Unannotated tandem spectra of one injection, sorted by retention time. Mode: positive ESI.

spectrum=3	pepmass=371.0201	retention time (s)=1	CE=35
# mass/charge, Abundance
73.0470, 9
91.0574, 15
197.0761, 69
215.0869, 100
267.0454, 55
285.0092, 7
285.0560, 12
311.0353, 52
355.0244, 34
355.0692, 7

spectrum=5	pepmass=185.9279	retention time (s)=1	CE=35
# mass/charge, Abundance
55.0541, 33
59.9405, 40
84.9598, 100
185.9275, 61

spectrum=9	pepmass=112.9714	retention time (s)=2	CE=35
# mass/charge, Abundance
57.0336, 63
67.0179, 41
67.0543, 100
76.9330, 61
81.1102, 32
85.0648, 34
85.0760, 37
94.8989, 45
95.0129, 63
103.8493, 33

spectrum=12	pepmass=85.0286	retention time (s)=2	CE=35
# mass/charge, Abundance
56.9649, 100

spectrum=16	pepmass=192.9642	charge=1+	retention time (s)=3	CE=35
# mass/charge, Abundance
56.9649, 72
84.9598, 100
100.9910, 31
102.9701, 5
119.0016, 4
128.9859, 10
146.9963, 15
164.9694, 4
165.0071, 19
174.9913, 7

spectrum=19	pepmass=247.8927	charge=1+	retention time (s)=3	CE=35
# mass/charge, Abundance
55.9345, 95
72.0241, 69
84.9598, 100
133.0030, 86
219.1407, 87

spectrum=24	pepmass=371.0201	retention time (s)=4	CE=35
# mass/charge, Abundance
91.0574, 13
179.0659, 12
197.0761, 100
215.0870, 32
249.0346, 21
267.0452, 47
285.0102, 11
293.0250, 30
311.0349, 23
337.0146, 38

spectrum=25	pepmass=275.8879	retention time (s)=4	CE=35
# mass/charge, Abundance
70.9877, 36
78.1122, 41
84.9599, 65
90.0339, 36
131.1331, 41
158.0136, 100
159.9653, 41
241.8854, 41
241.9010, 47

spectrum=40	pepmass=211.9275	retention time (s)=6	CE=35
# mass/charge, Abundance
53.9393, 98
61.9941, 34
63.9622, 34
91.0547, 45
108.0121, 37
138.1197, 37
167.9380, 100
186.9359, 35
196.9214, 40
211.9276, 38

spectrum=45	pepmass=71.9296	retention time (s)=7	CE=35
# mass/charge, Abundance
50.1885, 40
50.2880, 38
51.3650, 37
55.0544, 100
57.0574, 43
63.0552, 39
69.7530, 38

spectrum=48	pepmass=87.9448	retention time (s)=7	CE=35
# mass/charge, Abundance
56.0496, 5
70.0653, 100
71.0129, 10
72.9982, 14

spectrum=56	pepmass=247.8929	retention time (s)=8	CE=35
# mass/charge, Abundance
63.9587, 69
66.9237, 71
84.9598, 100
93.0317, 77
113.9691, 65
159.0772, 68
172.2183, 81
184.1930, 72
198.0190, 65
206.0515, 71

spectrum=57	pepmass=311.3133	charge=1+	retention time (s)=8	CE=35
# mass/charge, Abundance
68.9403, 80
84.9599, 100
200.9445, 89
274.9722, 91
284.2802, 98

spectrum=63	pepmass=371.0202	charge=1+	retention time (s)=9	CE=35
# mass/charge, Abundance
73.0470, 11
91.0574, 22
197.0761, 70
215.0869, 100
267.0453, 50
285.0098, 14
285.0560, 9
311.0352, 48
337.0143, 10
355.0248, 38

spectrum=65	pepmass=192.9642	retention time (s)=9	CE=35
# mass/charge, Abundance
56.9649, 63
84.9598, 100
100.9911, 30
102.9699, 9
116.9631, 4
119.0016, 6
128.9860, 10
146.9964, 16
165.0070, 18
174.9915, 6

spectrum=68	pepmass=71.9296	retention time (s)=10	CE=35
# mass/charge, Abundance
50.4005, 37
51.5810, 37
55.0543, 100
57.0576, 43
59.0361, 46
59.7882, 39
60.6209, 42

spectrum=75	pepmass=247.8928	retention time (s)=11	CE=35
# mass/charge, Abundance
63.0776, 51
72.9372, 53
84.9598, 100
117.0749, 56
155.9067, 63
195.0513, 61

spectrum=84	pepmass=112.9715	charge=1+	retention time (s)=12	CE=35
# mass/charge, Abundance
57.0336, 47
67.0180, 48
67.0292, 33
67.0543, 100
68.0496, 32
76.9331, 37
85.0761, 37
94.9004, 50
95.0129, 54
96.0080, 34

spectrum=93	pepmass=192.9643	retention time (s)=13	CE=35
# mass/charge, Abundance
56.9649, 66
84.9598, 100
91.0542, 6
100.9910, 30
102.9699, 8
119.0017, 5
128.9860, 8
146.9963, 17
165.0070, 16
174.9912, 7

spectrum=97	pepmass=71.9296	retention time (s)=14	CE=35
# mass/charge, Abundance
53.1659, 25
55.0545, 100
57.0575, 53
63.5613, 26

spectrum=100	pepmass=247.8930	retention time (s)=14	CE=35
# mass/charge, Abundance
62.5228, 87
64.0278, 80
66.8765, 85
78.1718, 85
83.3326, 83
89.2396, 90
94.7334, 82
100.9057, 100
173.5375, 93
214.9260, 88

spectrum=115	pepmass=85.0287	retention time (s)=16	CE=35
# mass/charge, Abundance
56.9649, 100

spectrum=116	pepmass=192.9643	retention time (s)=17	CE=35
# mass/charge, Abundance
56.9649, 83
84.9598, 100
91.0543, 5
100.9910, 32
102.9700, 9
119.0015, 5
128.9859, 8
146.9963, 17
165.0071, 17
174.9914, 5

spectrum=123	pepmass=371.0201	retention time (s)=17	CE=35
# mass/charge, Abundance
73.0469, 8
91.0574, 25
156.0136, 8
197.0762, 58
215.0869, 100
267.0454, 62
285.0098, 14
285.0557, 15
311.0352, 53
355.0247, 37

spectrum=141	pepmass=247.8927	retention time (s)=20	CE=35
# mass/charge, Abundance
65.0457, 66
84.9597, 86
171.9298, 100

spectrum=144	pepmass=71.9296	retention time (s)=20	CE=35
# mass/charge, Abundance
55.0543, 100
57.0574, 36

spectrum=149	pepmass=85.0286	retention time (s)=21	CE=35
# mass/charge, Abundance
56.9649, 100

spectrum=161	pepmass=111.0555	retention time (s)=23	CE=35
# mass/charge, Abundance
55.0545, 15
64.9549, 17
69.0700, 13
74.9377, 13
83.0605, 13
92.9004, 16
92.9037, 20
94.0289, 19
97.0398, 12
111.0553, 100

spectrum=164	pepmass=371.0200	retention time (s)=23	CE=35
# mass/charge, Abundance
73.0468, 15
91.0574, 15
197.0761, 100
215.0867, 35
249.0348, 16
267.0453, 47
285.0093, 12
293.0247, 23
311.0346, 13
337.0146, 25

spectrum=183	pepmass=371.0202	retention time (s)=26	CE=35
# mass/charge, Abundance
73.0469, 12
91.0575, 28
197.0760, 75
215.0869, 100
223.0555, 10
267.0455, 57
285.0094, 16
285.0568, 11
311.0353, 44
355.0252, 27

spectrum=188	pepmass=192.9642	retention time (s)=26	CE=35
# mass/charge, Abundance
56.9648, 64
84.9597, 100
90.9477, 4
100.9910, 26
102.9698, 9
119.0015, 7
128.9859, 10
146.9963, 18
165.0069, 18
174.9915, 5

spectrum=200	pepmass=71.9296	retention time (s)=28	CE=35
# mass/charge, Abundance
55.0544, 100
56.0497, 44
57.0573, 76
65.8383, 54
68.8733, 50

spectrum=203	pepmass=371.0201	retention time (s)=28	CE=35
# mass/charge, Abundance
73.0469, 11
91.0574, 24
141.9978, 8
197.0760, 54
215.0869, 100
267.0454, 50
285.0094, 12
311.0352, 41
337.0146, 10
355.0253, 26

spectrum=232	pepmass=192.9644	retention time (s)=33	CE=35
# mass/charge, Abundance
56.9651, 77
84.9600, 100
100.9914, 31
102.9704, 8
119.0019, 6
128.9862, 9
131.0861, 5
146.9968, 14
165.0075, 14
174.9918, 6

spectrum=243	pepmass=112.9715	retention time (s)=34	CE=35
# mass/charge, Abundance
57.0337, 44
67.0179, 65
67.0543, 100
71.0494, 44
76.9334, 40
85.0649, 69
94.8989, 51
95.0129, 73
97.0078, 38
99.0034, 44

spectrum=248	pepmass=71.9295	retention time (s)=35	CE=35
# mass/charge, Abundance
53.3471, 41
55.0545, 100
55.3019, 43
64.7711, 37

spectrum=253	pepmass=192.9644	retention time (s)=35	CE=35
# mass/charge, Abundance
56.9649, 71
84.9597, 100
100.9910, 32
102.9699, 7
119.0016, 5
128.9857, 8
146.9963, 19
164.9689, 4
165.0070, 16
174.9913, 9

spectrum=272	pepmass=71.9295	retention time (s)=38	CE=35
# mass/charge, Abundance
55.0543, 100

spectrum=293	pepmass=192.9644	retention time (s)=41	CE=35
# mass/charge, Abundance
56.9649, 61
84.9598, 100
100.9911, 26
102.9701, 8
116.9633, 4
119.0015, 7
128.9860, 9
146.9965, 19
165.0071, 18
174.9914, 7

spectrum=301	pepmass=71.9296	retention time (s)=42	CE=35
# mass/charge, Abundance
55.0545, 81
56.0498, 100

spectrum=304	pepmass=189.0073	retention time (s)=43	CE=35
# mass/charge, Abundance
56.9649, 41
78.1041, 8
84.9597, 100
100.9910, 10
101.0196, 35
119.0301, 26
130.0210, 8
143.0012, 9
147.0249, 15
173.2188, 9

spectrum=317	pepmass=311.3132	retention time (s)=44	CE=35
# mass/charge, Abundance
84.9600, 100
174.9007, 86
192.9111, 37
202.8954, 28
203.9034, 24
220.9060, 30
230.8906, 59
248.9010, 78
275.8884, 21
293.8991, 29

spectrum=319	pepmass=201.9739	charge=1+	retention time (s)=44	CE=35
# mass/charge, Abundance
56.9650, 17
62.8875, 12
84.9601, 100
136.0001, 23
154.0106, 53
156.9358, 12
163.9953, 76
174.7915, 13
175.0561, 16
191.9904, 16

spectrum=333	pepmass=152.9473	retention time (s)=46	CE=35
# mass/charge, Abundance
60.9577, 14
70.9798, 38
84.9598, 15
86.9928, 7
88.9526, 81
88.9903, 100
106.9631, 7
107.0008, 76
116.9851, 11
134.9957, 39

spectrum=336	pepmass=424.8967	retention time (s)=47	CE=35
# mass/charge, Abundance
90.9768, 100
106.9507, 5
220.9345, 78
288.9218, 72

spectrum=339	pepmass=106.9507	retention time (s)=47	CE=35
# mass/charge, Abundance
60.9577, 48
60.9954, 3
70.9798, 21
79.0543, 5
87.9935, 11
88.9526, 49
88.9903, 100
95.0492, 10
105.0033, 6

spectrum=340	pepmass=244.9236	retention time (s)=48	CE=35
# mass/charge, Abundance
62.9618, 6
90.9767, 38
101.9977, 7
106.9506, 8
108.9487, 58
144.1322, 6
165.1570, 6
177.0609, 100

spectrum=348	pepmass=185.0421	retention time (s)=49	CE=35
# mass/charge, Abundance
51.5317, 10
75.5766, 11
81.5776, 11
82.2081, 11
84.9598, 100
173.5334, 15
185.0419, 19

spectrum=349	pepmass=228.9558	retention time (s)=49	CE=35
# mass/charge, Abundance
80.9479, 8
90.9767, 100
91.9801, 4
92.9809, 45
172.8793, 3

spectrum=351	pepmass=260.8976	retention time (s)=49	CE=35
# mass/charge, Abundance
122.9244, 5
124.9225, 100
193.0346, 4

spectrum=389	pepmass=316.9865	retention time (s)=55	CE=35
# mass/charge, Abundance
180.9037, 15
191.0401, 100
191.0764, 38
202.8858, 8
232.8965, 3
248.8705, 12
270.8736, 10

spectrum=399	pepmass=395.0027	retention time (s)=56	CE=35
# mass/charge, Abundance
80.9479, 22
82.9450, 13
96.9218, 27
98.9190, 12
114.8930, 6
122.9245, 32
191.0403, 100
191.0767, 10
207.0145, 8
219.0832, 5

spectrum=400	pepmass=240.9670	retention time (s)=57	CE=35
# mass/charge, Abundance
61.0397, 4
62.9818, 4
78.9557, 8
104.9923, 4
109.0760, 4
112.8957, 16
114.8931, 19
120.9662, 100
132.9662, 6
144.9871, 6

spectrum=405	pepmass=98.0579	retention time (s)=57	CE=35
# mass/charge, Abundance
70.0654, 46
86.9488, 33
94.9802, 26
98.0577, 100

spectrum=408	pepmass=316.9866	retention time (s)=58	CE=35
# mass/charge, Abundance
80.9479, 47
82.9450, 28
98.9753, 9
136.0481, 100
137.0515, 35
137.0684, 18
158.9964, 7
164.9298, 18
191.0402, 26
259.0061, 5

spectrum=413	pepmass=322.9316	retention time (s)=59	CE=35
# mass/charge, Abundance
82.9449, 22
124.9374, 9
142.9479, 100
156.9337, 4
162.1124, 6
191.0400, 4
203.0524, 11
207.0142, 10

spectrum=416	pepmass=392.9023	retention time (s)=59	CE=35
# mass/charge, Abundance
96.9218, 100
114.0663, 4
160.0349, 4
191.0399, 3
212.8386, 8
263.0485, 3
289.0277, 5
315.0062, 10
335.0944, 3
358.9956, 6

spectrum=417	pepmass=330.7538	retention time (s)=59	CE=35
# mass/charge, Abundance
75.0261, 44
77.0418, 25
93.0367, 29
96.9218, 100
98.9189, 31
114.0661, 31
136.0480, 25
150.9977, 25
151.0477, 39
160.0343, 48

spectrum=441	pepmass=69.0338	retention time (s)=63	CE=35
# mass/charge, Abundance
55.0181, 1
69.0338, 100

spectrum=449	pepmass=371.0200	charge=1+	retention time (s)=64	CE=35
# mass/charge, Abundance
179.0658, 12
197.0763, 100
215.0870, 36
223.0559, 6
249.0347, 15
267.0454, 39
293.0249, 32
311.0350, 17
337.0143, 29
355.0248, 7

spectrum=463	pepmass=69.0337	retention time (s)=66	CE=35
# mass/charge, Abundance
55.0180, 2
69.0335, 100

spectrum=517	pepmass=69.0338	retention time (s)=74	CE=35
# mass/charge, Abundance
51.2422, 2
53.2609, 2
55.1967, 2
57.6530, 2
57.6766, 2
61.2392, 2
69.0336, 100

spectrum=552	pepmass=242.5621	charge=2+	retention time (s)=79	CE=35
# mass/charge, Abundance
74.0060, 54
76.0216, 75
76.0394, 100
84.0444, 50
84.9597, 37
97.0396, 46
130.0498, 58
162.0219, 57
179.0483, 78
308.0910, 74

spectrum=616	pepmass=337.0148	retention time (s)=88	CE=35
# mass/charge, Abundance
179.0657, 9
197.0761, 100
215.0868, 41
231.0556, 14
249.0347, 12
267.0454, 29
289.0617, 10
293.0251, 12
311.0349, 10
317.0562, 26

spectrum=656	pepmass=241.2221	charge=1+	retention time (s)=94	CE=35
# mass/charge, Abundance
102.1278, 100

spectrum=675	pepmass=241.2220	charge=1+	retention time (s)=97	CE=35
# mass/charge, Abundance
102.1277, 100

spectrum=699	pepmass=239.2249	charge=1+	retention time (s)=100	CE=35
# mass/charge, Abundance
102.1277, 100

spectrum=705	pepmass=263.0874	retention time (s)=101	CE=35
# mass/charge, Abundance
56.0496, 14
73.0285, 3
85.0285, 16
86.0319, 6
102.0550, 8
130.0499, 100
130.1226, 4

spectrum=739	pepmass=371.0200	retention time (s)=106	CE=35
# mass/charge, Abundance
91.0574, 8
141.9979, 9
197.0762, 68
199.0555, 7
215.0870, 100
267.0455, 56
285.0564, 9
311.0353, 58
337.0145, 10
355.0252, 35

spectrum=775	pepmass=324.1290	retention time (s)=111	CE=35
# mass/charge, Abundance
86.0964, 100
132.1018, 71

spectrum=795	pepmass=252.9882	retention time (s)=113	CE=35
# mass/charge, Abundance
61.0397, 100
84.9597, 38
95.1220, 30
119.0856, 32
131.9348, 27
136.0391, 37
141.1831, 31
147.0441, 48
234.2552, 32
241.2835, 32

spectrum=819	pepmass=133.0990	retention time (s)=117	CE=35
# mass/charge, Abundance
56.9649, 14
69.0336, 3
86.0965, 28
87.0998, 100

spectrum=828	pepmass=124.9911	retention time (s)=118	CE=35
# mass/charge, Abundance
53.0386, 32
55.0178, 36
55.0543, 43
56.9648, 100
69.0335, 37
80.0495, 55
88.9527, 44
96.0683, 38
97.0284, 69
97.0760, 61

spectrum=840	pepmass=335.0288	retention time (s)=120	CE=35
# mass/charge, Abundance
98.9754, 48
100.9910, 46
101.0084, 35
119.0189, 33
124.9909, 77
143.0015, 98
161.0121, 57
186.9913, 31
187.0450, 100
203.0226, 40

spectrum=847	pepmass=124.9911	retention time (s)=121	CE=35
# mass/charge, Abundance
56.9649, 100
69.0337, 52
79.0545, 70
80.0498, 59
82.0654, 45
88.9528, 65
96.0686, 56
97.0078, 64
97.0285, 44
97.0762, 49

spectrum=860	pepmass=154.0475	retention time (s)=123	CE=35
# mass/charge, Abundance
60.9506, 39
69.0336, 37
92.0499, 36
98.0964, 40
110.0599, 52
117.9459, 38
126.0545, 39
126.0913, 100
138.0423, 90
154.0499, 55

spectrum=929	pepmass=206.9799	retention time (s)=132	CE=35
# mass/charge, Abundance
56.9650, 68
84.9599, 100
102.9704, 10
115.0068, 17
133.0173, 6
143.0017, 7
161.0123, 12
179.0229, 11
189.0072, 7

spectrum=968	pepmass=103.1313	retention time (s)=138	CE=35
# mass/charge, Abundance
56.9649, 93
58.0652, 7
59.0686, 3
74.0965, 3
75.0999, 5
84.9598, 100
103.1311, 32

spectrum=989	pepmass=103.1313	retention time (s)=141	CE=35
# mass/charge, Abundance
56.9649, 93
58.0652, 5
59.0686, 4
75.0999, 4
84.9598, 100
103.1311, 24

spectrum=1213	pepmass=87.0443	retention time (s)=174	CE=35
# mass/charge, Abundance
58.9610, 26
69.0338, 25
69.0700, 96
87.0441, 100

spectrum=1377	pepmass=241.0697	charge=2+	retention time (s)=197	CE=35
# mass/charge, Abundance
84.0808, 100
85.0886, 29
86.0964, 51
100.0215, 28
125.0040, 18
126.0119, 36
128.0453, 21
152.0703, 35
156.0111, 28
210.0204, 30

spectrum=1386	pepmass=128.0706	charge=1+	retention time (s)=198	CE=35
# mass/charge, Abundance
54.0339, 8
55.0543, 55
68.0496, 4
70.0652, 77
82.0652, 100
83.0730, 5
83.0856, 7
86.0601, 12
100.0756, 66
128.0705, 55

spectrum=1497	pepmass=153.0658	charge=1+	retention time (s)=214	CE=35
# mass/charge, Abundance
56.9649, 18
57.9349, 8
58.9427, 13
75.9454, 15
76.9532, 11
84.9598, 100
102.9703, 13
104.9481, 18
106.9637, 12
153.0657, 13

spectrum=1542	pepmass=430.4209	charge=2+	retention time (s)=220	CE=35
# mass/charge, Abundance
98.9755, 32
292.9206, 55
301.9246, 37
312.9807, 68
329.4473, 47
330.9911, 40
338.4526, 77
366.4669, 41
375.4709, 38
430.4224, 100

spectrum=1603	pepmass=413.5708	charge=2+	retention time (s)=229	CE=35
# mass/charge, Abundance
112.0994, 40
136.0617, 38
167.0273, 34
217.0269, 17
241.0694, 44
258.0293, 68
302.0194, 100
324.0583, 27
346.0089, 86
396.0428, 29

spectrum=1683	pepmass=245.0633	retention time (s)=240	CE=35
# mass/charge, Abundance
54.9041, 5
72.9191, 4
84.9599, 5
124.1463, 5
193.0471, 5
224.0668, 5
245.0631, 100

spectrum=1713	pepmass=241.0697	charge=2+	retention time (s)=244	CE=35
# mass/charge, Abundance
84.0808, 100
85.0841, 21
85.0886, 35
86.0964, 83
112.0215, 33
125.0041, 22
126.0119, 65
127.0197, 32
185.0286, 19
210.0204, 31

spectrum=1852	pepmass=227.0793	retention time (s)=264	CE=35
# mass/charge, Abundance
55.9399, 49
57.5364, 51
91.8107, 51
127.7189, 49
133.8810, 51
173.5351, 100
227.0800, 69

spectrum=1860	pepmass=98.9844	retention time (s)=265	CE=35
# mass/charge, Abundance
53.0387, 2
56.0496, 2
62.9632, 1
69.0336, 2
71.0493, 3
71.0605, 2
80.9738, 1
81.0336, 1
81.0699, 1
98.9842, 100

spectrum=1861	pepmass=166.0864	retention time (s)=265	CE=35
# mass/charge, Abundance
166.0263, 65
166.0864, 100
166.5277, 5
175.0315, 53
175.5336, 5
261.9697, 4
479.9792, 4
505.9754, 4
1809.7224, 4
1903.2721, 4

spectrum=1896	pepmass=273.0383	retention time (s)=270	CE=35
# mass/charge, Abundance
124.0071, 13
142.0176, 21
168.0333, 10
182.0488, 33
184.0645, 16
209.0599, 41
227.0325, 15
227.0703, 100
245.0808, 13
255.0651, 48

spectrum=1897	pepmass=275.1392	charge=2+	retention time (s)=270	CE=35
# mass/charge, Abundance
126.0913, 18
176.5806, 4
190.0860, 100
190.5875, 23
199.0912, 28
199.5928, 5
209.0598, 7
227.0702, 13
229.0278, 6

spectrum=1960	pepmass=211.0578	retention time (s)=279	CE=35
# mass/charge, Abundance
56.9649, 15
70.9218, 8
84.9598, 19
145.9256, 8
163.0157, 9
211.0578, 100

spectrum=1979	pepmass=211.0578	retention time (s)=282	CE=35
# mass/charge, Abundance
56.9649, 25
84.9598, 13
100.9916, 12
102.9688, 11
131.0302, 10
133.9138, 12
211.0576, 100

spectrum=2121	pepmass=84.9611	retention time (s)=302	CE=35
# mass/charge, Abundance
56.0496, 4
56.9649, 100
84.9598, 38

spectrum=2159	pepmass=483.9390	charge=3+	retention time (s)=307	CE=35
# mass/charge, Abundance
157.1332, 5
175.1187, 7
197.1027, 6
208.0713, 9
225.0979, 25
454.9278, 8
483.9389, 100
577.8409, 10
613.3590, 37
613.8602, 22

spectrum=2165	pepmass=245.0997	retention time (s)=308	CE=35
# mass/charge, Abundance
91.0688, 5
199.0106, 5
229.2356, 6
245.0993, 100

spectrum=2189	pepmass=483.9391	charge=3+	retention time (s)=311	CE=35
# mass/charge, Abundance
152.0814, 7
175.1190, 6
197.1027, 7
208.0714, 6
225.0980, 26
455.2625, 7
483.9392, 100
577.8408, 14
613.3594, 39
613.8604, 21

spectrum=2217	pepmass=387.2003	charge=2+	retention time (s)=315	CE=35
# mass/charge, Abundance
116.0706, 100
120.0807, 16
132.0655, 12
160.0603, 12
203.1025, 16
378.1949, 12
543.3034, 16
571.2986, 19
630.3356, 10
658.3305, 39

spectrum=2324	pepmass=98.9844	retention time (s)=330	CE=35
# mass/charge, Abundance
53.0387, 2
56.0496, 3
57.0337, 2
62.9632, 1
70.0652, 2
71.0493, 2
71.0604, 3
80.9737, 2
81.0700, 1
98.9842, 100

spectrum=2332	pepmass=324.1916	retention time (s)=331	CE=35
# mass/charge, Abundance
60.0808, 100

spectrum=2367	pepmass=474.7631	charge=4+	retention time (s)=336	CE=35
# mass/charge, Abundance
470.7572, 28
471.0074, 21
474.7628, 100
521.2985, 21
577.8406, 18
594.6672, 17
595.0013, 19
613.3591, 23
613.8604, 19
725.9056, 15

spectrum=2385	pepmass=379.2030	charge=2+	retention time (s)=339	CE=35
# mass/charge, Abundance
116.0709, 100
120.0811, 22
203.1032, 19
370.1988, 11
408.2370, 13
527.3107, 17
555.3052, 22
614.3420, 16
642.3375, 41
643.3395, 9

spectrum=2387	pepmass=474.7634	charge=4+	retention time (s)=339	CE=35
# mass/charge, Abundance
470.5071, 25
470.7571, 24
471.0080, 18
474.7630, 100
521.2985, 20
577.8411, 18
594.6673, 19
595.0014, 19
613.3593, 25
613.8604, 19

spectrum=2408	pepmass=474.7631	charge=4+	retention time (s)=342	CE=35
# mass/charge, Abundance
470.5066, 19
470.7568, 27
471.0077, 25
474.7625, 100
577.8406, 23
594.6667, 19
595.0010, 20
613.3586, 25
613.8600, 20
725.9054, 19

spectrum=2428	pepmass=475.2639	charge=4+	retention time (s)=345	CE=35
# mass/charge, Abundance
225.0979, 16
470.5059, 17
470.7573, 17
475.2640, 100
521.2988, 17
577.8410, 16
595.0010, 14
613.3593, 20
613.8599, 14
725.4044, 14

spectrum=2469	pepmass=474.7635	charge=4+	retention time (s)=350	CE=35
# mass/charge, Abundance
175.1187, 10
195.0329, 13
470.5072, 25
470.7570, 29
474.7628, 100
577.8408, 21
594.6678, 18
595.0007, 14
613.3596, 19
613.8615, 12

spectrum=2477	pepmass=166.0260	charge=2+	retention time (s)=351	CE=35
# mass/charge, Abundance
76.9533, 3
84.9598, 100
102.9703, 10
104.9481, 9
106.9638, 8
116.9859, 4
120.0808, 13

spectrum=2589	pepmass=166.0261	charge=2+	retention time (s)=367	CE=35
# mass/charge, Abundance
76.9533, 4
84.9598, 100
102.9703, 10
104.9482, 10
106.9638, 8
116.9860, 4
120.0808, 11

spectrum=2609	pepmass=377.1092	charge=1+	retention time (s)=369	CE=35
# mass/charge, Abundance
112.0994, 21
183.0663, 67
184.0696, 100
201.0769, 71
202.0802, 100
258.0290, 14
302.0194, 16
319.1361, 13
320.1395, 72
346.0095, 10

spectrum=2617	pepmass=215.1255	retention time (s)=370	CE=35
# mass/charge, Abundance
55.0544, 8
78.0421, 8
91.9360, 7
95.0493, 13
96.0527, 9
128.8818, 7
154.9071, 14
154.9417, 15
182.9019, 9
215.1253, 100

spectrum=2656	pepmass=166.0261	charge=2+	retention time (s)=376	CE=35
# mass/charge, Abundance
76.9532, 4
84.9597, 100
102.9702, 10
104.9481, 10
106.9637, 8
116.9859, 4
120.0807, 10

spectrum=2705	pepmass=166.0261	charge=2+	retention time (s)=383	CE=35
# mass/charge, Abundance
76.9532, 4
84.9597, 100
102.9702, 9
104.9480, 11
106.9636, 8
116.9858, 4
120.0806, 10
120.9428, 3

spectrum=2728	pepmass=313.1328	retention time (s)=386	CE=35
# mass/charge, Abundance
60.0809, 100

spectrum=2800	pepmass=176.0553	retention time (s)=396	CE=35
# mass/charge, Abundance
56.0496, 8
56.9649, 5
72.0445, 6
74.0601, 61
84.9598, 3
102.0550, 100
130.0498, 19

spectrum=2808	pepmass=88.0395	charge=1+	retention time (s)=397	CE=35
# mass/charge, Abundance
60.0445, 60
69.0700, 30
70.0652, 100
72.9982, 27
88.0393, 40

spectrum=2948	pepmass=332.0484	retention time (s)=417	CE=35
# mass/charge, Abundance
112.0995, 17
226.0580, 11
227.0898, 18
254.0779, 14
255.0845, 42
257.1002, 11
269.1005, 17
270.0763, 11
271.0797, 100
288.0585, 18

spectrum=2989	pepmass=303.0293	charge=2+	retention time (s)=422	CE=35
# mass/charge, Abundance
85.0285, 37
118.0651, 37
127.0074, 22
143.0023, 71
171.0337, 46
184.0289, 29
207.0049, 25
208.0126, 100
209.0188, 25
210.0086, 36

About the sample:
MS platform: Thermo Orbitrap ID-X tribrid
Sample: run type: pooled QC; material: Blood (plasma); chromatography: Reversed phase; Thermo Accucore C18 (100 2.1mm, 2.6um)
Study: Metabolomics of COVID patients
Repository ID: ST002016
